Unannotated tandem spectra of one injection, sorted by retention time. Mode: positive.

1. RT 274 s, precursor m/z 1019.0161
344.3505 100
681.6824 96
1019.0186 19
343.3501 4

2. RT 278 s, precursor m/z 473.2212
417.1593 100
473.2219 43
361.0964 13
147.0201 11
305.0350 5
229.0022 4
165.0313 4
361.1907 4
147.1169 3

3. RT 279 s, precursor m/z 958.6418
621.3102 100
958.6423 53
565.2477 11
509.1850 8

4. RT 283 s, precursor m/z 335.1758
335.1802 100
279.1114 12
243.1762 11
149.0227 9
271.2078 8
223.0547 8
256.9658 6
283.1483 5
215.1458 4
57.0742 3
155.0812 3
149.0355 3
300.2035 3
213.1642 3
181.0591 2

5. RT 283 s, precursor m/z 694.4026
694.4003 100
579.5403 32
621.3039 11
74.0981 8

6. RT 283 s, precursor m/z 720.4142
720.4121 100
100.1134 7
621.3049 6
184.0748 3
678.2659 2
660.2682 1
509.1714 1
453.1208 1
83.0880 1
385.1024 1
621.3450 1

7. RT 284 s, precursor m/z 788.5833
770.5666 100
788.5862 53
184.0728 20
621.3157 9
638.3402 3

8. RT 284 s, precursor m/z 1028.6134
621.3100 100
638.3350 37
1028.6166 11
565.2455 8
509.1856 5

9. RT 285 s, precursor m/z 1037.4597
621.3083 100
1037.4583 52
565.2450 15
399.2505 12
417.1556 9
509.1841 9
417.1738 8
622.3096 6
643.3233 5

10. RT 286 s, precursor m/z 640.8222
623.3166 100
511.1925 27
567.2549 22
510.1887 14
624.3217 10
455.1295 7
566.2513 6
454.1264 5
223.0523 4
280.1183 4
336.1816 3

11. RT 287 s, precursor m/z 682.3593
622.3139 100
510.1891 17
566.2524 16
621.3111 12
509.1863 7
565.2498 5

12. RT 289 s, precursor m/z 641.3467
624.3188 100
641.3459 16
512.1933 15
568.2558 15
511.1905 10
567.2514 5
623.3167 4
455.1282 3

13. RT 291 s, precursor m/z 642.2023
625.3248 100
624.3232 11
569.2595 11
513.1965 11
512.1947 8
568.2554 6
511.1912 3
456.1324 3
457.1351 3

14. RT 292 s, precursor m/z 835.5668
835.5727 100
817.5859 26
818.4999 10
184.0723 8
715.4542 5
775.3215 3
219.1739 3
772.5115 3
762.4411 3
773.3652 2
818.5866 2
215.0880 2
644.2848 2
643.2971 2
650.5039 2
600.3181 2
650.5207 2
826.5153 2
817.6557 1
775.2661 1
382.1665 1
706.4081 1

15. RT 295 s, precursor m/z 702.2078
702.2118 100
355.0702 54
371.1007 52
445.1196 39
429.0874 35
644.2967 28
341.0184 20
281.0513 13
223.0630 11
667.1751 11
643.2912 9
297.0843 9
267.0001 8
184.0733 4
685.2059 3
519.1382 3
616.1733 3
315.0923 3
299.0610 3
359.0278 2
207.0333 2
285.0067 2

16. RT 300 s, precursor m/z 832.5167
832.5190 100
647.5027 64
814.5690 9
361.2746 7
184.0734 6
219.1741 5
773.5048 4
647.3145 3
703.3771 2
442.3004 2

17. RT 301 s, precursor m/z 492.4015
102.1285 100
492.4052 42
475.2956 34
363.1718 31
419.2374 17
251.0496 9
307.1100 9

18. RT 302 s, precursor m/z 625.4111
625.4068 100
105.0726 13
565.3431 9
519.3350 9
486.2318 3
565.2211 2
506.4025 2
503.3297 2
416.9371 1
88.1127 1

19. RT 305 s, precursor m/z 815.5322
815.5316 100
219.1745 69
798.5006 37
413.2641 16
686.3820 12
797.5851 11
658.3905 10
580.3370 10
630.3124 5
797.5491 5
742.4497 4
163.1125 3
184.0731 3
362.1678 3
353.2294 3
524.2727 2
602.3246 2
755.4763 2

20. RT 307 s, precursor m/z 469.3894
469.3884 100
409.3620 34
427.3752 18
451.3716 14
409.3934 7
408.0951 3
323.2261 3
452.3529 3
452.4160 3
451.3479 3
161.0779 2
427.3190 2

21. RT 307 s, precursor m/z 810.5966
810.5963 100
792.5880 43
184.0734 13
616.1702 3
750.4582 2

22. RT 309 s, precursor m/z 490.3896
490.3867 100
100.1130 58
430.3774 43
430.1251 11
371.2443 11
410.3398 6
55.0581 4
455.3092 3

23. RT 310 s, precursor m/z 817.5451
817.5420 100
688.3945 63
632.3340 24
744.4575 18
576.2693 18
219.1746 14
470.2280 7
163.1116 7
800.5197 5
526.2877 4
364.1818 3
757.5555 2

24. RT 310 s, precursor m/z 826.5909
808.5826 100
826.5918 65
184.0729 20

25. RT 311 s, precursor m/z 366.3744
366.3695 100
284.2971 44
279.0918 31
88.1145 14
295.2262 6
349.2588 6
349.3208 3
245.9884 3
67.0551 2
277.2243 2

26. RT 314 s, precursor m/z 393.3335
149.0239 100
150.0266 92
393.3282 84
151.0284 57
168.0380 19
167.0333 12
71.0879 10
280.1677 10
57.0727 7
121.0303 7
114.1329 7
113.1327 7
169.0387 6
376.2630 6
281.1674 6
362.7775 4
279.1608 4
58.0750 3

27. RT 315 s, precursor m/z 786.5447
184.0724 100
768.5775 91
723.5360 17
728.5116 16
724.5441 14
185.0700 13
369.3520 12
664.4745 12
379.2039 11
529.1820 7
691.5170 6
684.2470 6
186.0725 6
425.2415 5
751.2395 5
367.3384 5
603.4564 4
769.5562 3
726.2772 3

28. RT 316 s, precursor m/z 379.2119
214.9557 100
149.0251 82
258.9826 31
275.0052 28
101.0595 25
274.9757 18
258.9599 18
337.0076 15
319.0117 15
154.9302 10
318.9928 10
121.0257 9
256.9538 9
256.9668 9
256.9990 9
249.0764 9
232.9664 8
135.1165 6
57.0788 6
113.1354 6
379.2066 5
276.9604 5

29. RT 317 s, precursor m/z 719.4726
617.1831 100
219.1739 53
702.4476 40
719.4647 20
184.0725 19
558.1645 11
616.1868 10
616.1608 6
646.3653 5
278.1208 4

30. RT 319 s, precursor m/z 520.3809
369.3517 100
520.3884 38
503.3910 28
259.2396 24
152.0387 22
184.0757 14
147.1193 12
353.3419 8
108.0464 7
419.3849 6
287.2672 5
257.2243 5
243.2137 5
217.1999 5
179.1794 4

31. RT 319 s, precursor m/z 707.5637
707.5644 100
648.4941 31
524.5015 15
494.4883 3
500.4735 3
647.1812 1
518.4877 1

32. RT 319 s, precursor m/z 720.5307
720.5351 100
618.1796 15
621.3492 14
616.1857 8
518.4929 7
500.4874 7
691.0077 6
579.5435 6
391.2752 5
330.2631 5
461.7892 4
313.1458 3
558.5093 2
524.5147 2
184.0761 2
518.5150 2
695.4631 2
205.0853 2
149.0242 1
648.4887 1
280.2639 1
616.1574 1

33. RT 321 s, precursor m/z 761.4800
761.4866 100
219.1743 93
688.3912 39
632.3370 37
744.4573 34
184.0729 7
703.5596 7
179.1066 5
576.2634 5
163.1102 4
526.2892 4
520.2054 4
620.5213 3

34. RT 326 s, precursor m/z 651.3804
595.3236 100
539.2559 36
616.4830 23
159.0784 20
616.5084 17
309.1820 13
231.0751 12
616.5365 9
516.2067 8
244.2135 8
219.1716 7
621.3311 6
59.0618 5
215.1445 5

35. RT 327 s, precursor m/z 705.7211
340.3572 100
184.0735 99
366.3693 93
705.7301 63
185.0768 12
349.3561 9
643.3216 6
349.3438 6
124.9969 5

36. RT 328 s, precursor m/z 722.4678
722.4651 100
184.0730 53
102.1289 13
185.0752 9
720.2542 5
383.3307 4
704.5408 4
618.1879 3
662.3087 3
313.1417 2
704.4955 2
687.4504 2
125.0037 2
617.1875 2

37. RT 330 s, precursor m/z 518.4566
518.4552 100
88.1131 51
431.3579 25
483.3891 17
417.3816 4
167.0742 3
438.3809 3
399.2856 3
201.1622 2

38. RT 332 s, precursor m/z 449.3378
449.3437 100
59.0631 60
431.3807 27
432.3623 6
165.0900 5
149.0190 3
151.0332 3
164.0834 2
59.0873 2
291.1851 2
141.1588 2
71.0880 2

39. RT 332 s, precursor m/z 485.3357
485.3412 100
467.3414 17
467.3635 16
320.9878 6
59.0716 6
260.9962 5
219.0772 5
59.0605 4
383.0043 3
450.4343 2
264.2704 1

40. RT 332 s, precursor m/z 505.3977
505.4020 100
59.0627 75
470.3726 30
503.8206 18
488.3864 6
470.3472 6
59.0897 5
470.3958 4
199.1173 3

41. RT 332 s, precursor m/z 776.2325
776.2297 100
371.1007 42
355.0695 39
429.0854 28
445.1189 25
741.1918 15
281.0510 14
503.1073 14
341.0172 13
223.0640 6
297.0815 6
519.1383 5
266.9994 4
359.0285 3
717.4566 3
299.0618 3
415.0345 3
389.1090 2
285.0064 2
184.0735 2
593.4477 2
725.1725 2

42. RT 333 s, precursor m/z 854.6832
391.2846 100
429.3722 28
836.6125 20
149.0223 13
854.6813 12
447.3441 10
279.1577 7
167.0335 5
184.0732 4
261.1470 3

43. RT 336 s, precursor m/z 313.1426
91.0566 100
149.0241 88
205.0866 36
295.2325 28
161.0941 10
313.1416 7
239.0710 6

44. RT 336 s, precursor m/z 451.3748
451.3774 100
392.3575 51
409.3297 47
391.3172 39
165.0908 37
59.0626 35
434.3843 29
57.0791 19
205.1189 13
177.0893 12
219.1292 10
151.0785 10
173.1310 9
335.2623 9
102.1249 8
97.1069 7
434.2872 5
307.2245 4
302.9426 4
60.0660 4
147.0744 3
102.1337 2

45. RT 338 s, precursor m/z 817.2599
730.5353 100
817.2511 78
219.1732 53
800.5251 40
184.0730 32
179.1076 23
470.2266 20
800.5613 11
318.1812 11
59.0634 7
163.1102 7
744.4534 5
424.2183 5
582.3737 5
564.3336 4
799.5924 4
798.6097 4
536.3612 4
800.4731 4
688.4186 3
235.1646 3
632.3168 3

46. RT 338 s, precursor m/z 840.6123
822.5976 100
184.0723 18
782.5711 11

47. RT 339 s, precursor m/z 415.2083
415.2074 100
319.1992 26
151.0748 10
256.9646 9
267.1660 8
267.1567 8
119.0867 7
320.1924 5
163.0760 5
234.9070 4
113.1099 4
190.9004 4
397.3500 4
337.1927 3
337.2083 3
149.0968 2
345.2733 2
303.0776 2
177.0884 1
124.1211 1

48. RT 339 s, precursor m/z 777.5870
777.5863 100
184.0744 23
616.1769 9
372.1012 7
355.0706 6
371.0991 5
430.0917 5
504.1023 4
742.1785 4
281.0472 4
742.2067 3
356.0629 3
446.1166 3
718.4518 3
356.1023 2
429.0799 2
445.1243 2
594.4650 2
266.9976 2
355.0950 2
724.5668 2
342.0176 1

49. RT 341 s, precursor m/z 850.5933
850.5886 100
832.5784 69
184.0733 16
790.5304 4

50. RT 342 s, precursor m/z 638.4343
621.3113 100
638.4369 70
509.1832 24
88.1142 15
565.2402 10
453.1161 7
279.1180 4
335.1761 3
565.2604 3
223.0496 3

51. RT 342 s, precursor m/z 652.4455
635.3635 100
102.1303 58
617.5167 24
635.3159 8
369.3503 3

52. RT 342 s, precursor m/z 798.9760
391.2847 100
149.0239 23
279.1591 13
167.0322 7
184.0711 5
780.5543 4
113.1358 4

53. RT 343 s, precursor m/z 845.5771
845.5847 100
758.5604 56
757.5648 12
184.0723 7
59.0630 3
185.0776 2

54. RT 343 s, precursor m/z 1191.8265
801.5493 100
219.1747 23
784.5226 14
1191.8195 5

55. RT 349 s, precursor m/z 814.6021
756.5523 100
814.5929 41
184.0737 14

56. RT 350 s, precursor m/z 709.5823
709.5806 100
650.5081 25
526.5159 12
184.0741 3
502.5034 2
496.5001 2

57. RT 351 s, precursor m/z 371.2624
371.2650 100
362.2594 24
162.9483 17
264.2685 14
354.3753 7
180.9547 5
239.1469 4
268.2592 4
240.0306 4
311.1450 4
118.9221 3
86.0994 3
136.9346 2
93.0678 1
240.0471 1
57.0694 1
111.0403 1

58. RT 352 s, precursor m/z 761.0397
761.0410 100
703.5768 63
184.0732 27
185.0768 4
524.3409 3

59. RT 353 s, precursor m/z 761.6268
703.5740 100
184.0730 26

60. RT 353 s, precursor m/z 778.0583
756.5600 100
184.0728 49
757.5488 26
595.4590 18
725.5527 15
726.0603 7
719.4583 7
703.5641 7
778.0578 6
86.1024 6
758.5314 4
755.6384 4
704.5977 4

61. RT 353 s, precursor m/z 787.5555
184.0717 100
727.5671 97
185.0768 37
769.5508 31
311.2025 26
780.5424 25
219.1692 20
668.4915 18
780.5717 16
604.5094 13
199.0756 12
255.1414 12
186.0821 11
757.5503 10
728.5009 9
658.4109 9
187.0819 5
369.3509 4
200.8278 3

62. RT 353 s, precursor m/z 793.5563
793.5571 100
184.0721 23
782.5647 13
185.0782 3
783.5789 2
745.4855 2
621.4810 2
775.5324 2
775.5501 2
502.3355 2
706.6110 2
762.5410 2
756.5736 1
706.5247 1
599.5062 1
780.5465 1
785.5715 1
763.5560 1
502.3041 1
788.6342 1
782.5248 1

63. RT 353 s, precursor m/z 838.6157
780.5515 100
838.6100 27
184.0729 13

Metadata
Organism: Rattus norvegicus
Study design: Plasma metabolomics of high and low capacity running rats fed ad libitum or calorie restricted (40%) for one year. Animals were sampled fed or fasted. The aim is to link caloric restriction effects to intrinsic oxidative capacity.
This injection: genotype: low capacity runner; material: plasma; time: 52 weeks of diet; method: reversed phase LC-QTOF; treatment: caloric restriction 40%; feeding state: Fed
Data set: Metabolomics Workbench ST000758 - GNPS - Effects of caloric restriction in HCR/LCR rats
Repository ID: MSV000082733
